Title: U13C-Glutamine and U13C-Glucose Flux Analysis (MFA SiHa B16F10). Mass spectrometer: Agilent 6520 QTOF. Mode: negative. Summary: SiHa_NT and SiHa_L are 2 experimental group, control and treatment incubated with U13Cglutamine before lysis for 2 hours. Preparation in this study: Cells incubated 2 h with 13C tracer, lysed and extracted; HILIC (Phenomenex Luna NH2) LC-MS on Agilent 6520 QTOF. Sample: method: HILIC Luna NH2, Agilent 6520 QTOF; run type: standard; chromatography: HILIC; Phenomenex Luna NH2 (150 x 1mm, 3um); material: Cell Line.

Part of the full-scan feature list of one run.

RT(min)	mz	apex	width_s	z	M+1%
18.28	551.044	6.2e3	15	1	16
18.30	297.001	2.1e4	20	1	9
18.31	372.973	2.9e4	30	-	-
18.31	374.973	4.0e3	29	-	-
18.31	199.006	2.6e3	21	-	-
18.41	129.021	1.2e4	27	-	-
18.43	293.999	1.5e4	29	-	-
18.43	1018.091	4.8e3	14	1	38
18.43	285.100	2.8e3	60	-	-
18.45	85.032	3.4e3	26	-	-
18.46	191.022	3.6e5	27	1	7
18.46	147.032	6.4e3	27	-	-
18.46	426.024	2.9e3	21	1	24
18.48	173.010	4.6e4	24	1	7
18.48	154.998	1.1e4	24	-	-
18.48	111.011	1.1e4	27	-	-
18.48	390.038	6.5e3	18	-	-
18.48	753.061	3.1e3	18	1	32
18.48	213.004	2.8e3	20	-	-
18.50	742.069	2.1e5	21	1	25
18.50	294.996	6.3e4	29	1	13
18.50	391.035	2.4e4	19	1	15
18.50	310.511	3.6e3	21	-	-
18.51	620.021	6.0e4	22	1	20
18.51	764.050	2.4e4	23	1	28
18.51	193.029	6.6e3	17	-	-
18.51	484.966	4.1e3	22	1	17
18.51	820.046	3.1e3	22	-	-
18.51	642.002	2.9e3	22	-	-
18.53	309.508	5.4e4	23	2	20
18.55	134.049	5.1e3	21	-	-
18.56	117.021	1.2e4	26	-	-
18.58	622.024	3.3e3	22	1	17
18.60	425.094	4.4e3	27	-	-
18.61	214.998	3.7e3	16	-	-
18.65	174.956	5.6e3	7	1	11
18.65	411.079	3.6e3	25	-	-
18.66	373.974	5.8e3	30	-	-
18.70	288.961	1.7e4	6	-	-
18.70	367.940	2.7e3	5	-	-
